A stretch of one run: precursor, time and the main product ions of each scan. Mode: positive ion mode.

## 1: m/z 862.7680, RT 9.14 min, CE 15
strong (>30%): 120.081 129.101 136.076 658.140 737.882 768.950 774.358 792.760 792.870 797.426 818.759 823.773 827.875 830.605 834.924 837.480 837.777 837.959 843.450 857.387 858.373 860.954

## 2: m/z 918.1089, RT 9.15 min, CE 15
strong (>30%): 120.081 804.227 846.728 849.321 852.359 871.221 874.264 879.392 883.734 894.586 895.680 897.858 898.243 904.022 908.032 909.128 910.609 911.928 912.862 914.636 916.332 916.399

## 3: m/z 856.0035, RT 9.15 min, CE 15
strong (>30%): 84.081 86.097 120.081 136.075 775.406 781.520 784.130 800.761 807.094 808.201 814.118 819.602 822.434 826.714 832.818 834.176 840.068 845.214 846.847 848.226 852.607 854.412

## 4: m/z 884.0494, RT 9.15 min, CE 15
strong (>30%): 129.101 675.424 723.285 765.102 773.745 783.858 824.405 825.443 825.498 832.705 845.907 848.835 858.988 860.058 862.049 863.448 865.560 867.947 873.795 875.484 880.006 882.524

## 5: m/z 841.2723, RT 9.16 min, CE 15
strong (>30%): 70.065 84.080 86.096 120.080 129.102 136.076 256.180 642.202 699.052 717.929 764.854 791.786 800.112 802.397 810.680 815.563 830.335 830.616 832.561 833.645 837.553 841.274

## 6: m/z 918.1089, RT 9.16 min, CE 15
strong (>30%): 136.076 707.693 726.323 733.578 809.630 811.825 839.692 840.785 843.191 855.273 870.880 883.714 889.469 889.663 894.790 901.343 901.987 903.505 904.829 913.830 914.656 915.467

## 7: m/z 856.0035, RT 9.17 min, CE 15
strong (>30%): 84.081 120.081 129.101 657.185 747.526 750.622 767.865 782.394 809.921 810.743 813.287 820.543 825.379 837.672 838.452 841.634 842.963 845.734 848.957 849.884 851.441 852.447

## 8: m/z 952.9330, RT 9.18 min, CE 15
strong (>30%): 52.950 66.024 92.923 790.968 799.496 818.847 827.593 828.128 833.127 849.190 858.807 873.248 910.081 913.162 920.826 923.210 924.241 927.193 936.633 941.294 941.844 947.261

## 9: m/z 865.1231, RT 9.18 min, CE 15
strong (>30%): 120.080 577.302 589.297 694.109 727.719 736.446 737.395 743.144 784.292 784.552 790.708 813.340 814.889 818.678 826.460 827.575 827.686 835.040 854.908 856.848 858.372 859.416

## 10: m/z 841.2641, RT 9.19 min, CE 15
strong (>30%): 84.080 86.096 120.080 129.101 703.369 704.429 742.127 767.090 774.478 792.349 804.547 811.710 815.139 819.688 824.497 831.198 833.047 837.144 837.359 837.986 838.713 839.618

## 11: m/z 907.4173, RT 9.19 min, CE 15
strong (>30%): 129.102 633.056 644.238 779.229 824.407 839.398 872.944 880.784 886.784 887.134 890.628 892.892 895.544 896.129 899.570 902.435 903.018 903.736 904.465 905.566 905.735 905.868

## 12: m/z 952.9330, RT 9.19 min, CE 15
strong (>30%): 84.080 104.041 738.234 797.005 816.887 845.252 855.723 865.680 884.239 917.480 924.532 928.709 930.342 933.658 940.633 944.440 944.727 949.755 950.031 950.155 950.428 950.645

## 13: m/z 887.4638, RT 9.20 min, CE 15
strong (>30%): 120.081 129.102 729.375 744.773 768.520 783.154 814.665 822.221 827.071 827.580 830.236 833.287 840.600 843.286 845.207 852.824 857.628 873.739 878.045 881.564 882.784 885.705

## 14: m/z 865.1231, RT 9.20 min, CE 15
strong (>30%): 70.065 86.096 110.071 120.079 136.074 195.112 710.836 735.296 757.093 768.045 768.275 802.131 805.326 826.370 826.785 829.432 829.617 841.013 850.777 854.637 860.607 861.101

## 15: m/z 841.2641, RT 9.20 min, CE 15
strong (>30%): 84.080 86.096 120.081 129.101 136.075 535.291 677.048 698.225 730.846 767.910 771.266 791.497 798.349 800.059 808.502 813.345 815.948 816.574 820.991 825.852 829.182 837.479

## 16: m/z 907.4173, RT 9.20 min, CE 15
strong (>30%): 86.096 120.081 129.102 712.794 783.748 786.954 831.375 844.163 857.299 863.953 867.468 873.251 876.003 878.434 881.780 884.433 888.368 897.479 898.935 899.073 905.296 905.841

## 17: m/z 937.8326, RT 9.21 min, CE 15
strong (>30%): 52.034 102.857 800.348 829.361 839.853 841.729 876.261 876.912 891.083 892.115 893.077 908.637 909.294 916.467 916.979 917.880 918.477 919.620 926.358 929.751 933.368 933.620

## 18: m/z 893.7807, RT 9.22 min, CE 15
strong (>30%): 86.096 129.103 714.296 783.511 793.648 823.127 833.561 834.369 837.244 841.190 851.027 854.695 865.036 865.845 867.400 870.860 881.964 882.242 889.203 890.331 891.182 893.771

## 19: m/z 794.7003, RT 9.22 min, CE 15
strong (>30%): 84.080 86.096 110.072 120.083 129.103 136.075 339.791 680.741 693.057 717.435 717.929 718.358 728.927 758.793 771.166 773.011 778.177 788.405 788.591 790.738 791.090 792.621

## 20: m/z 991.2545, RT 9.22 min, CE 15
strong (>30%): 129.103 345.223 769.623 804.429 839.309 843.625 863.302 885.600 889.978 924.940 935.900 956.903 961.018 961.721 982.615 989.161 989.402
medium (5-30%): 760.594 863.613 887.043 912.078 945.334

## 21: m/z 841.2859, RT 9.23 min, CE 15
strong (>30%): 70.065 84.080 86.097 120.080 129.101 136.076 709.677 760.281 762.929 771.249 786.299 792.805 804.263 805.543 817.912 822.433 826.030 828.916 837.434 837.792 839.264 839.365

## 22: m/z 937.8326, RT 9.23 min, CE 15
strong (>30%): 70.065 84.081 129.101 681.742 684.056 749.223 766.261 797.292 825.049 843.210 844.434 855.470 869.945 871.987 876.493 877.990 881.651 882.392 887.137 911.855 923.232 929.456

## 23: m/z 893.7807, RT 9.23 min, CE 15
strong (>30%): 84.081 86.096 120.080 129.102 717.427 805.474 824.439 849.776 856.129 875.536 880.094 882.917 884.669 885.659 886.278 888.399 890.154 890.985 891.583 891.903 891.962 893.776

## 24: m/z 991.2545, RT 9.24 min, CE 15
strong (>30%): 120.080 807.143 852.186 886.575 888.916 910.518 935.265 942.581 954.127 954.445 962.865 964.944 973.371 974.423 976.013 977.152 979.830 981.575 982.765 983.217 985.800 989.485

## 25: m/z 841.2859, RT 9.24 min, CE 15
strong (>30%): 84.080 86.096 120.080 129.103 608.318 699.057 722.912 729.573 749.671 773.436 773.966 774.232 774.408 810.285 813.880 825.798 827.033 829.381 831.122 832.837 836.155 838.515

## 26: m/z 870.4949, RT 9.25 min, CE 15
strong (>30%): 52.898 62.062 70.074 74.102 102.870 111.152 680.382 748.243 800.473 812.385 824.332 827.010 828.851 832.682 833.354 836.717 849.343 850.152 857.797 859.540 860.279 868.281

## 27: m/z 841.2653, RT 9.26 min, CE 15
strong (>30%): 84.081 86.096 120.081 129.103 143.121 262.126 607.294 631.907 642.512 699.392 736.725 742.705 787.103 798.409 830.786 830.895 831.431 831.710 834.353 838.159 838.258 839.668

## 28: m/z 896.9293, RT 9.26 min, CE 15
strong (>30%): 70.065 84.082 129.102 136.076 407.466 674.106 709.669 737.102 741.230 778.330 798.355 803.480 822.632 837.713 843.272 870.536 887.697 893.948 894.014 894.646 894.664 896.931

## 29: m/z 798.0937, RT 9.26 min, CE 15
strong (>30%): 70.065 86.097 120.081 129.099 129.103 132.080 136.074 511.017 643.715 656.519 663.283 695.374 728.160 739.558 773.721 778.935 780.736 783.546 789.399 789.483 795.829 796.390

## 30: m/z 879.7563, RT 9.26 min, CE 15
strong (>30%): 84.081 110.072 120.082 129.103 745.907 763.303 765.240 777.525 788.475 805.251 810.889 811.765 819.077 825.245 834.643 847.872 857.866 859.344 868.506 871.030 877.316 877.853

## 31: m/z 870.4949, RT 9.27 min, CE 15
strong (>30%): 120.080 136.076 625.138 747.602 750.041 786.018 803.248 820.289 822.801 827.932 830.580 832.944 834.029 837.043 841.615 845.325 850.271 851.400 857.810 858.817 859.662 863.888

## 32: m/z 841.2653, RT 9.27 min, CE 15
strong (>30%): 84.045 84.080 86.097 120.081 129.102 719.299 721.667 737.594 750.060 780.698 802.349 807.712 809.865 811.219 813.034 815.884 820.284 821.866 823.749 824.495 838.436 839.432

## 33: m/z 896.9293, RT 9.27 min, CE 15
strong (>30%): 84.081 86.096 129.101 445.780 719.931 730.840 737.295 753.974 795.706 798.038 811.511 839.816 857.477 870.026 875.561 886.368 887.893 889.410 890.753 891.283 893.218 894.924

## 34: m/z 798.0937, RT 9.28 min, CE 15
strong (>30%): 72.081 86.096 120.081 129.102 136.076 159.093 333.802 642.111 714.822 723.618 736.873 740.741 751.673 758.910 764.931 766.388 769.409 778.176 786.513 788.964 789.639 796.150

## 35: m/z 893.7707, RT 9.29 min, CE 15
strong (>30%): 91.081 98.110 790.339 795.640 808.836 812.452 815.973 824.494 825.107 827.419 834.438 844.974 847.349 850.387 866.094 870.118 877.136 886.972 887.339 888.038 890.892 891.876

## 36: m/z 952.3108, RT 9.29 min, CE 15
strong (>30%): 84.081 725.914 735.434 783.405 816.736 848.056 853.342 885.364 885.582 904.940 914.967 925.469 932.849 933.062 933.425 937.353 939.184 944.332 945.165 947.164 947.291 947.671

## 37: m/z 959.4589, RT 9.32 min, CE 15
strong (>30%): 759.188 769.538 784.663 844.699 850.547 860.426 863.728 869.046 870.302 880.081 896.392 897.747 904.465 908.974 919.043 926.424 926.620 928.724 946.861 948.055 948.596 953.611

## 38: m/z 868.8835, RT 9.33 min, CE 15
strong (>30%): 70.066 86.096 120.081 129.102 136.077 694.741 770.398 774.798 789.538 790.910 812.429 814.920 820.403 839.833 840.162 845.105 860.817 865.259 865.720 865.961 866.166 867.091

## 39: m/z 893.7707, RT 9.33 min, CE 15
strong (>30%): 129.102 736.677 740.525 741.968 753.993 774.235 825.206 829.436 837.551 846.098 861.389 863.268 864.670 865.742 868.397 877.628 877.897 887.111 889.324 890.486 892.033 893.783

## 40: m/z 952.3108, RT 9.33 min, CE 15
strong (>30%): 84.081 120.081 741.181 747.521 824.491 829.269 880.263 889.561 890.008 919.429 919.705 922.884 924.138 929.370 931.369 931.534 937.767 939.953 941.132 944.198 950.516 950.662

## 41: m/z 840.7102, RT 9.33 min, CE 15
strong (>30%): 84.044 84.081 86.096 120.081 136.074 685.267 701.364 769.092 784.590 785.247 795.811 804.804 805.198 808.184 820.604 820.815 823.927 827.832 829.435 831.083 837.056 838.916

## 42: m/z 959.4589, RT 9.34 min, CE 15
strong (>30%): 805.722 822.360 825.116 831.926 861.594 866.857 877.367 891.988 895.404 906.472 918.539 924.794 930.377 933.357 936.788 949.154 950.044 951.708 952.908 953.362 954.020 957.163

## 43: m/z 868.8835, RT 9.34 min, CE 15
strong (>30%): 84.081 120.080 129.102 630.587 653.053 702.487 702.971 717.219 722.614 742.599 747.471 759.992 762.171 811.866 826.662 835.614 837.706 839.137 842.490 847.163 855.529 864.009

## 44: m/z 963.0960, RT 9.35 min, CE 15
strong (>30%): 60.001 63.908 108.069 812.210 819.298 835.387 845.005 861.856 866.398 875.889 888.962 894.479 907.360 907.909 921.159 922.354 923.200 933.604 944.878 945.285 948.186 953.699

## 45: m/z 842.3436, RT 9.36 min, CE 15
strong (>30%): 70.065 84.080 86.096 110.071 129.103 136.075 678.812 715.477 766.111 789.854 806.333 812.666 815.552 818.796 822.642 825.498 827.954 832.907 838.371 838.571 839.504 840.201

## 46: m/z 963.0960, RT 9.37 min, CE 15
strong (>30%): 784.360 801.428 816.216 816.313 831.608 860.845 864.570 872.951 887.847 908.549 927.830 928.982 937.782 939.326 939.473 942.024 942.259 950.669 952.869 958.997 959.024 963.098

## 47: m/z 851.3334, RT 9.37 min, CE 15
strong (>30%): 86.096 120.081 129.103 686.962 695.460 748.114 751.304 768.500 771.790 781.298 788.004 809.617 811.426 814.353 818.046 822.292 835.291 839.560 839.745 847.074 849.069 849.451

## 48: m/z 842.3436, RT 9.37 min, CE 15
strong (>30%): 110.073 120.081 129.102 646.866 678.875 735.260 768.306 786.897 788.779 790.200 796.582 807.747 810.982 813.662 816.372 820.577 823.315 827.600 828.068 829.428 832.292 840.151

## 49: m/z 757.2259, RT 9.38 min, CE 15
strong (>30%): 70.065 110.071 120.080 143.118 159.088 211.144 212.153 235.129 396.227 451.247 550.306 566.124 575.366 606.095 608.500 608.523 666.375 681.080 698.332 698.415 729.598 743.580

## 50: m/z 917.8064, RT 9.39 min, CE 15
strong (>30%): 57.051 735.595 774.586 798.989 813.304 814.977 832.832 837.518 852.358 853.677 854.210 854.981 861.716 866.559 867.471 871.379 872.640 894.040 901.516 902.844 903.978 909.151

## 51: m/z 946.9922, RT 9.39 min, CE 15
strong (>30%): 779.501 792.288 801.085 804.404 839.698 851.051 863.633 868.147 874.674 898.585 899.051 908.010 912.954 914.140 920.919 926.975 929.607 936.850 941.473 942.101 942.434 942.924

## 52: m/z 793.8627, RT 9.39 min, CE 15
strong (>30%): 84.080 86.097 110.072 129.101 136.075 339.790 525.331 702.201 714.149 717.926 725.559 747.924 766.455 768.035 770.142 773.420 776.696 780.766 787.790 791.891 792.269 793.857

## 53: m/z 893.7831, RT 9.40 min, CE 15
strong (>30%): 129.102 732.909 744.123 797.921 804.404 839.656 852.882 852.916 861.883 864.486 869.017 869.989 870.756 874.019 876.470 878.630 879.970 880.464 885.283 890.432 890.512 892.012

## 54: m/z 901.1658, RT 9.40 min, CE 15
strong (>30%): 86.097 755.611 776.675 787.446 804.862 809.906 814.095 822.022 822.306 826.246 828.705 836.999 860.956 865.824 872.841 881.197 894.886 895.192 896.321 896.644 898.847 898.883

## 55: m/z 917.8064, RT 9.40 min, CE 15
strong (>30%): 600.205 690.633 713.393 724.961 747.693 750.131 764.387 768.911 777.092 787.828 804.448 808.584 830.096 830.720 848.655 859.539 864.805 900.782 903.577 910.934 911.500 914.986

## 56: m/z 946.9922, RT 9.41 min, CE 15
strong (>30%): 84.082 120.080 756.066 789.012 806.162 830.140 838.658 848.059 850.971 876.451 878.739 892.731 903.046 903.741 910.506 916.638 928.613 942.022 942.139 942.216 942.930 945.408

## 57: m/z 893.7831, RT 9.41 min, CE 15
strong (>30%): 84.081 86.097 129.102 685.179 778.742 791.854 794.590 797.745 798.249 814.534 845.416 859.141 862.405 864.801 866.064 868.005 869.789 869.990 882.453 886.738 887.394 892.279

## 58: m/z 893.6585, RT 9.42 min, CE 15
strong (>30%): 50.966 54.074 75.050 77.963 119.022 160.828 366.374 757.044 795.179 810.702 813.193 825.915 867.310 870.099 880.795 881.710 882.171 884.160 884.451 885.257 887.595 889.880

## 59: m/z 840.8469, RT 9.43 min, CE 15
strong (>30%): 84.080 129.102 136.076 664.921 707.683 717.432 721.023 734.164 777.314 787.357 794.270 797.992 798.817 812.968 813.137 823.792 825.250 834.431 834.745 835.335 838.826 839.098

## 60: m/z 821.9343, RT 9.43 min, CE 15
strong (>30%): 84.080 120.079 129.102 136.075 165.921 628.165 643.447 656.456 688.975 693.382 701.138 736.661 746.336 749.099 758.051 758.302 762.263 763.856 774.975 794.401 803.708 804.064

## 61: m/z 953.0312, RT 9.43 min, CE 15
strong (>30%): 846.963 856.466 871.370 891.809 913.315 918.895 933.753 943.803 947.076 947.108 947.298 951.416
medium (5-30%): 84.081 769.616 798.795 840.125 904.367 911.164 924.630 940.127 942.221 950.459

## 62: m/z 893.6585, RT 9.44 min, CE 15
strong (>30%): 118.837 129.103 638.437 696.114 743.976 760.596 792.967 809.103 812.094 822.803 829.523 857.971 860.509 860.804 869.132 869.303 878.960 881.314 891.004 891.413 891.702 893.652

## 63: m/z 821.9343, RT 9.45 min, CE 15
strong (>30%): 110.846 571.974 765.564 767.396 767.705 780.136 783.868 794.178
medium (5-30%): 91.053 120.081 634.324 680.322 709.873 727.211 741.097 772.554 774.353 785.145 790.292 798.679 802.632 810.814

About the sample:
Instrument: Waters SYNAPT G2-S
